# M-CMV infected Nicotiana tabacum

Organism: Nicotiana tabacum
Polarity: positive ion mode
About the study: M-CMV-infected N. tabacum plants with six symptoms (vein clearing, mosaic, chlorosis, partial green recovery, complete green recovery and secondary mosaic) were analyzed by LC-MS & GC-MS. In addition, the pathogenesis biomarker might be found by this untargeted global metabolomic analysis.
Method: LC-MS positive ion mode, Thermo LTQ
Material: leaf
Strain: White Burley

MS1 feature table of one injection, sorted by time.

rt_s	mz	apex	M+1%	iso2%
169	175.1	3.0e4	-	-
169	429.3	2.5e4	-	-
169	392.1	2.5e4	-	-
169	176.1	1.5e4	-	-
169	141.1	1.1e4	-	-
169	423.4	1.1e4	-	-
169	442.2	9.8e3	-	-
170	174.1	2.5e4	-	-
170	271.2	2.4e4	-	-
170	375.4	1.6e4	-	-
170	348.0	1.5e4	-	-
170	404.3	1.2e4	-	-
170	340.4	4.5e4	-	-
170	339.3	3.0e4	-	-
170	317.2	2.1e4	-	-
170	341.4	1.9e4	-	-
170	314.1	1.6e4	-	-
170	318.2	1.1e4	-	-
170	80.2	1.0e4	-	-
171	398.2	4.7e4	22	-
171	403.3	1.5e4	-	-
171	522.3	1.1e4	-	-
171	211.1	1.0e4	-	-
172	85.0	2.1e4	-	-
172	295.2	1.4e4	-	-
172	297.0	1.4e4	-	-
172	220.1	1.2e4	-	-
172	298.2	9.6e3	-	-
172	469.3	9.2e3	-	-
172	121.1	8.9e3	-	-
172	188.1	5.1e4	-	-
172	219.2	3.1e4	-	-
172	416.4	9.9e3	-	-
172	367.3	9.1e3	-	-
173	337.1	1.7e4	-	-
173	462.0	1.0e4	-	-
173	361.2	8.7e3	-	-
173	356.2	1.1e4	-	-
173	440.3	3.4e4	-	-
173	419.5	9.3e3	-	-
174	222.1	4.0e4	-	-
174	313.5	2.7e4	-	-
174	373.3	2.3e4	-	-
174	178.2	2.0e4	-	-
174	368.1	1.3e4	-	-
174	134.1	1.3e4	-	-
174	505.2	1.2e4	-	-
174	155.1	1.2e4	-	-
174	311.5	1.0e4	-	-
174	320.6	1.0e4	-	-
174	317.3	3.3e4	-	-
174	286.4	1.8e4	-	-
174	218.1	1.7e4	-	-
174	227.2	1.7e4	-	-
174	331.3	1.3e4	-	-
174	579.0	1.1e4	-	-
174	326.2	1.1e4	-	-
174	380.1	9.8e3	-	-
174	229.2	9.4e3	-	-
175	699.6	2.9e4	-	-
175	226.2	1.1e4	-	-
175	239.2	1.1e4	-	-
175	321.3	1.0e4	-	-
175	217.2	4.4e4	-	-
175	322.2	9.9e3	-	-
175	273.2	9.5e3	-	-
175	668.0	9.1e3	-	-
176	659.6	4.5e4	-	-
176	329.3	1.1e4	-	-
176	240.1	1.0e4	-	-
176	225.2	9.5e3	-	-
176	423.3	3.6e4	29	-
176	215.1	1.7e4	-	-
176	690.4	1.1e4	40	-
176	434.0	1.1e4	-	-
177	404.2	3.8e4	31	-
178	365.3	4.8e4	25	-
178	360.2	1.7e4	-	-
178	482.5	1.2e4	-	-
178	459.7	8.8e3	-	-
178	124.0	4.5e4	-	-
178	216.1	2.9e4	-	-
178	465.4	1.7e4	-	-
178	462.6	1.5e4	-	-
178	592.5	1.6e4	-	-
179	431.4	3.8e4	-	-
179	317.1	3.6e4	-	-
179	275.4	2.7e4	-	-
179	277.3	2.3e4	-	-
179	329.8	2.2e4	-	-
179	590.1	1.7e4	-	-
179	576.3	1.5e4	-	-
179	782.8	1.4e4	-	-
179	573.0	1.4e4	-	-
179	425.9	1.3e4	-	-
179	627.0	1.1e4	49	-
179	276.2	1.1e4	-	-
179	676.2	1.0e4	-	-
179	602.0	9.9e3	-	-
179	587.2	9.5e3	-	-
